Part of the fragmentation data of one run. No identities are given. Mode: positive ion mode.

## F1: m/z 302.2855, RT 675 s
75.102:1 90.051:3 101.102:2 102.114:1 103.097:12 104.090:31 113.134:1 116.122:3 117.122:1 122.150:2 127.027:2 129.103:3 130.082:1 131.098:19 132.102:83 141.151:4 150.089:7 155.167:5 157.193:3 158.122:12 159.098:3 164.097:1 165.139:2 173.139:13 176.146:8 183.157:23 201.152:100 202.149:41 207.195:2 219.138:3 220.185:5 228.244:9 246.250:14 258.195:2 284.294:9 285.230:35

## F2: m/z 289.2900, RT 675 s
89.110:100 127.162:5 131.163:4 161.040:3 174.103:5 179.044:2 183.219:3 188.174:14 189.227:17 199.172:2 201.126:14 206.196:6 214.253:3 215.151:14 215.797:5 227.242:12 229.227:2 231.096:3 238.216:2 243.238:8 247.015:3 257.087:16 274.241:2 281.171:3 286.278:3

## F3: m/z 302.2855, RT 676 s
75.025:1 90.068:3 101.080:2 103.114:12 104.116:27 111.095:1 115.099:3 116.108:2 122.100:2 127.089:2 131.079:20 132.091:78 141.134:4 150.098:7 155.078:5 157.114:2 158.164:11 159.145:3 170.176:2 173.142:12 176.121:8 183.110:21 184.132:2 199.216:1 201.149:100 202.136:40 207.197:2 219.098:3 220.176:5 225.285:2 228.233:9 246.270:17 285.241:28

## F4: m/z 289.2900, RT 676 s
107.133:17 118.115:3 201.229:2 229.155:1 257.278:3 271.340:100 272.271:1

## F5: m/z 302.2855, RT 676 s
90.079:3 99.112:2 101.079:1 103.108:11 104.090:27 111.153:2 113.136:1 115.083:4 116.137:3 117.129:1 122.107:2 129.087:2 131.116:20 132.103:80 141.119:3 150.104:8 155.125:6 157.104:2 158.143:12 159.099:3 165.199:1 170.205:3 173.149:13 176.157:9 183.137:21 184.113:1 201.174:100 202.159:42 207.216:1 219.120:2 220.199:5 225.273:1 228.244:8 246.284:16 258.224:2 285.248:27

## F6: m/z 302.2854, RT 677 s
90.086:4 97.107:1 99.119:2 103.089:12 104.136:28 113.130:1 115.143:4 122.149:1 127.155:2 129.124:2 130.160:1 131.122:22 132.091:84 141.149:4 145.160:1 150.111:7 155.125:6 157.180:2 158.160:11 159.134:3 170.172:2 173.134:12 176.164:10 183.161:22 199.250:1 201.154:100 202.156:39 207.232:1 219.217:5 220.213:5 228.196:8 240.261:2 246.283:17 258.215:2 284.330:5 285.270:26

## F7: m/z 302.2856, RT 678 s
75.103:1 89.067:2 90.103:4 101.125:2 103.119:12 104.117:31 115.129:4 116.134:2 122.044:2 131.152:23 132.107:89 141.129:3 150.079:7 155.108:5 157.200:2 158.160:12 159.199:4 170.201:2 173.153:15 176.168:9 183.144:23 184.157:2 201.171:100 202.147:45 207.194:1 219.209:3 220.202:4 240.243:2 246.290:18 258.207:2 285.266:22

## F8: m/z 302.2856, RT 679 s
75.055:1 89.110:1 90.075:4 99.116:2 103.111:11 104.096:29 113.132:1 115.083:3 122.098:2 127.099:2 129.107:2 131.113:20 132.098:87 141.146:4 150.111:5 155.121:5 157.089:2 158.168:12 159.161:3 170.197:3 173.145:12 176.162:9 183.149:21 184.187:2 201.159:100 202.148:40 207.155:1 219.114:3 220.200:5 228.206:8 246.247:18 285.232:18

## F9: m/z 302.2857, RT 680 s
75.080:2 89.103:2 90.111:4 99.133:2 101.070:1 103.143:11 122.109:2 129.094:2 131.144:21 132.127:90 141.166:5 145.154:1 150.153:7 155.144:6 157.165:2 159.164:3 173.160:12 176.185:10 183.196:21 184.160:2 201.173:100 202.184:42 219.200:3 220.229:4 228.274:8 246.299:17 258.289:3 285.313:16

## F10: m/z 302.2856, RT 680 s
89.068:2 90.074:4 101.072:2 103.078:12 104.076:32 113.118:1 115.120:4 116.124:3 122.073:2 127.144:2 129.172:2 130.172:1 131.099:24 132.112:92 141.106:4 150.119:7 155.109:5 157.096:2 158.144:13 159.068:3 170.194:3 173.124:11 176.142:10 183.137:23 184.099:2 199.255:1 201.156:100 202.136:39 219.113:3 220.183:5 228.276:8 246.244:16 258.316:3 285.245:13

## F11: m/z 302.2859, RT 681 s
75.061:2 89.066:2 90.107:5 101.127:1 103.128:13 104.121:34 115.120:4 122.138:2 127.154:2 129.114:2 130.141:2 131.136:26 132.134:100 141.124:4 149.140:1 150.150:8 155.107:5 158.181:15 159.202:3 173.146:13 176.171:11 183.165:21 184.173:2 201.189:98 202.172:44 219.221:3 220.182:4 246.278:17 258.231:3 285.270:9

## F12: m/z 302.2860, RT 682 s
90.081:4 103.118:14 104.106:35 113.140:1 115.096:3 122.104:2 131.164:25 132.119:100 141.136:3 150.124:8 155.193:5 157.122:1 158.181:14 159.089:3 173.182:11 176.176:11 183.163:20 184.187:1 201.180:80 202.162:38 219.135:3 220.161:4 228.238:9 258.253:3 285.276:7

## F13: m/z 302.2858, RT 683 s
103.100:13 104.104:35 115.108:3 116.148:3 129.079:3 131.122:26 132.101:100 141.121:3 145.164:1 150.143:7 155.115:4 157.171:2 158.163:16 159.122:3 170.220:4 173.121:9 176.159:13 183.155:18 184.239:1 201.174:91 202.154:40 213.274:1 219.212:3 228.250:9 246.306:15 258.314:4 270.230:1 271.113:2 285.352:5

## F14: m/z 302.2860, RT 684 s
90.087:4 101.121:1 104.131:39 115.120:3 116.152:3 127.146:2 129.136:2 131.160:28 132.142:100 141.150:3 150.140:8 155.177:5 157.147:1 158.178:19 159.182:3 173.170:9 176.179:13 183.172:17 201.176:77 202.190:34 213.254:1 219.172:3 228.286:9 245.161:1 246.299:12 257.275:1 258.248:5 259.167:1 270.277:2 271.139:2 285.350:3

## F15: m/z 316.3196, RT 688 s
106.118:100 107.140:2 146.126:8 245.117:1 247.203:1 256.260:3 257.166:2 271.297:8 273.257:3 284.275:4 285.127:2 287.095:1 288.216:1 289.129:2

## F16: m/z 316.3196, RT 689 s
102.113:29 106.126:100 116.130:1 118.134:3 146.103:14 158.102:5 164.203:1 201.150:1 215.229:9 216.262:5 221.122:1 228.240:9 236.220:1 242.273:3 245.207:2 246.269:2 247.207:1 257.147:3 258.276:3 270.222:5 271.214:14 274.261:1 284.201:7 285.117:3 286.197:1 287.204:1 288.276:2 289.265:3 299.352:48 300.188:2 301.116:2 307.155:2

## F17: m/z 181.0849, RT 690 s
57.056:1 81.055:3 97.115:3 109.047:5 111.142:5 113.122:1 121.108:7 127.069:1 135.114:14 136.104:5 137.139:3 139.046:32 140.047:1 145.189:2 149.018:23 151.102:3 153.049:64 154.025:2 163.071:100 164.089:3 165.987:2

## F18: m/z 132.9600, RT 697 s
87.055:9 89.070:69 90.053:2 101.041:100 103.111:2 105.109:24 119.068:3

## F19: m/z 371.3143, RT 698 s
111.125:14 129.104:54 147.078:39 223.106:2 241.201:37 258.089:2 259.256:100 311.087:18 329.379:1 339.141:13 343.210:1 353.362:5 355.299:1

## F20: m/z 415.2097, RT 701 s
119.094:100 127.004:6 133.047:10 145.059:2 151.056:5 160.145:2 161.067:1 189.095:2 199.098:1 201.211:2 215.226:2 217.094:2 229.163:3 243.211:2 247.136:6 251.132:1 259.166:4 277.133:9 279.205:5 295.147:33 296.158:1 301.241:5 302.217:7 303.273:2 321.320:3 322.320:6 339.380:12 340.338:20 359.147:10 369.253:4 371.305:1 383.305:4 386.686:1 387.352:3 397.337:17 397.992:1

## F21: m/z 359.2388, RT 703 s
150.059:2 167.193:4 175.222:2 185.190:30 189.104:4 209.030:2 215.191:2 216.132:2 230.918:4 247.132:4 258.269:2 261.299:4 271.193:3 275.008:3 285.101:9 291.336:3 295.317:4 299.030:100 300.143:3 301.293:4 303.304:8 312.108:4 313.155:18 315.312:14 316.377:3 317.183:7 323.195:6 327.182:38 329.081:4 331.289:4 339.127:4 341.292:43 342.328:3 343.293:4 344.118:3 345.291:3

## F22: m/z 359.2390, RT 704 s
148.112:3 167.199:4 185.032:26 247.189:5 261.196:5 262.895:3 269.174:4 271.341:3 273.149:4 283.262:3 285.321:3 297.305:8 299.091:100 303.269:10 313.242:14 315.306:15 327.330:41 329.250:6 331.318:4 341.405:45 344.391:3

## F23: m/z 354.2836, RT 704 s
103.112:100 119.080:1 163.149:2 175.102:83 192.040:1 309.260:1 322.177:1 335.349:1 337.319:21

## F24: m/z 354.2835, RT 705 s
103.106:100 163.165:1 175.103:90 267.098:1 309.115:1 322.198:1 335.282:1 337.330:24

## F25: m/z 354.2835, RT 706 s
103.101:100 119.066:1 163.159:1 175.105:89 308.069:1 309.196:1 322.249:2 335.693:2 337.301:24

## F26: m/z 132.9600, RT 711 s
87.018:8 88.045:2 88.943:71 90.023:3 101.053:100 103.042:1 105.093:13 115.149:2 116.061:1 119.084:1

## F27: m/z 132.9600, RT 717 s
86.965:1 88.989:44 89.923:3 101.035:100 105.071:11 119.070:1

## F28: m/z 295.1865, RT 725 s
121.144:2 161.188:2 169.184:2 171.154:5 175.028:1 179.229:3 183.080:58 185.178:1 193.136:2 205.102:1 207.127:2 217.230:2 218.897:3 221.267:2 223.091:4 232.910:100 233.925:3 235.257:3 238.274:5 239.267:3 241.141:2 245.311:4 251.176:8 252.264:3 253.242:3 254.242:3 259.299:5 263.188:14 264.228:5 265.086:10 266.114:2 277.311:57 279.273:3 280.228:2 281.201:3 286.833:1

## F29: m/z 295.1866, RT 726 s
95.106:2 125.143:2 137.153:2 151.128:3 169.080:3 171.201:3 177.154:2 183.070:82 198.201:2 199.238:2 202.924:3 211.124:2 221.265:2 223.074:7 225.179:2 232.867:100 233.912:4 235.181:2 236.805:2 238.297:9 241.254:5 245.305:3 249.110:9 251.180:8 252.238:4 259.267:5 263.300:24 264.274:12 265.187:16 267.267:7 277.261:88 279.169:3 280.185:5 281.282:4 286.804:6 289.202:2

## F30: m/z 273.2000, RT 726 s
111.119:4 115.125:1 129.116:6 143.078:72 161.088:100 215.140:4 216.229:1 217.113:1 227.212:2 228.177:2 229.120:3 230.167:2 241.139:16 242.003:2 243.141:1 244.271:2 245.238:1 255.259:3 264.779:1

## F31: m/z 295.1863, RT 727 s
136.176:2 147.136:2 149.151:2 161.183:2 163.077:1 165.130:2 171.100:3 183.039:73 185.081:1 193.198:1 202.956:3 213.174:2 219.025:2 221.211:2 223.072:2 232.897:100 233.967:6 235.229:3 238.185:5 240.254:2 241.235:2 245.279:5 249.140:4 251.228:6 252.312:4 253.287:2 258.722:7 263.327:11 265.161:7 267.277:5 269.286:1 277.300:48 279.158:2 280.313:6 281.305:2 286.766:3

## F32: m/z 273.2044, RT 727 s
111.097:4 129.075:7 143.117:74 161.077:100 215.237:2 216.230:1 217.268:2 227.254:2 228.132:3 229.248:3 230.260:2 231.251:2 241.135:15 242.224:1 243.146:1 245.164:1 255.170:3 263.719:2

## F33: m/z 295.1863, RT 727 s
135.054:2 161.158:3 163.143:2 165.161:3 167.134:2 171.089:4 183.073:85 185.027:2 203.015:2 207.201:2 211.198:2 217.178:2 218.997:4 219.834:2 223.112:4 232.893:100 234.013:7 237.198:5 241.223:4 249.200:4 250.220:5 251.030:8 252.264:6 253.098:2 254.199:5 258.830:5 263.157:18 264.265:8 265.087:16 266.134:2 267.240:4 277.327:56 278.321:6 279.279:4 280.304:5 281.227:2

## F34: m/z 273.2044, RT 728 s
129.070:5 143.038:70 161.063:100 213.246:2 214.159:1 215.257:3 217.197:1 227.151:3 228.235:3 229.263:3 230.207:3 240.192:2 241.191:16 242.114:1 243.123:1 255.313:3 263.811:1

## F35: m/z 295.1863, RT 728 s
97.126:1 109.083:1 135.852:2 137.166:1 155.136:2 162.201:1 173.178:1 180.141:1 183.080:88 192.138:1 193.099:2 197.182:1 211.218:5 213.246:3 218.938:3 223.144:2 225.214:4 232.957:100 233.966:8 238.162:7 240.227:2 241.270:2 245.261:2 251.196:9 253.236:3 258.960:11 265.271:13 268.250:2 277.311:61 278.268:3 279.193:4 280.292:7 286.802:6

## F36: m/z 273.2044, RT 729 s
111.134:3 129.084:6 143.080:69 161.072:100 199.146:2 214.224:1 215.275:4 216.164:2 217.221:2 227.252:3 228.197:2 229.214:3 230.129:1 240.158:2 241.160:16 243.093:1 244.223:1 264.788:1

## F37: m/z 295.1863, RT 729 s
108.019:1 122.147:1 125.149:2 159.020:2 163.164:2 165.206:2 179.185:2 183.065:77 183.880:1 184.909:1 202.852:2 207.180:1 211.156:2 219.049:1 223.165:3 231.084:2 232.917:100 233.901:9 235.150:5 238.254:3 240.184:2 249.295:3 250.288:2 251.073:12 252.221:1 254.179:1 262.224:3 263.270:19 264.212:4 265.288:15 266.176:2 267.257:8 277.205:45 278.293:3 279.296:2 286.684:3

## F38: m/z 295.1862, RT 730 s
163.211:3 171.200:2 183.019:46 197.124:2 209.141:1 218.832:4 223.053:1 225.143:1 232.886:100 233.888:9 235.275:3 236.155:3 237.292:2 238.295:4 250.953:5 252.218:3 253.193:4 258.795:4 262.304:4 263.248:15 264.224:5 265.145:9 267.083:5 277.280:29 278.239:1 280.217:3 281.115:2 286.755:1

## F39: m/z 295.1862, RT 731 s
151.123:2 169.159:2 171.193:2 183.030:51 185.150:2 193.168:2 196.968:2 202.803:1 211.109:2 218.917:4 221.219:2 223.025:4 223.944:2 225.218:1 232.874:100 233.907:9 235.106:2 236.121:2 237.211:5 238.139:5 239.178:2 240.204:2 249.169:2 250.827:12 252.155:8 253.211:4 258.902:3 263.275:17 264.253:6 265.067:9 266.265:4 267.225:6 277.247:31 278.151:4 279.193:2 280.211:4

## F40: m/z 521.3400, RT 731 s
185.201:3 258.269:2 443.365:1 502.248:34 503.045:100 504.147:3

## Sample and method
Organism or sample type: Homo sapiens
Instrument: LTQ Orbitrap Velos (Thermo Scientific)
Study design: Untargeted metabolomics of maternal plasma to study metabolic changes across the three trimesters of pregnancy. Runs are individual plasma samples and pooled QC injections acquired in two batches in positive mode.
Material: maternal plasma
Study: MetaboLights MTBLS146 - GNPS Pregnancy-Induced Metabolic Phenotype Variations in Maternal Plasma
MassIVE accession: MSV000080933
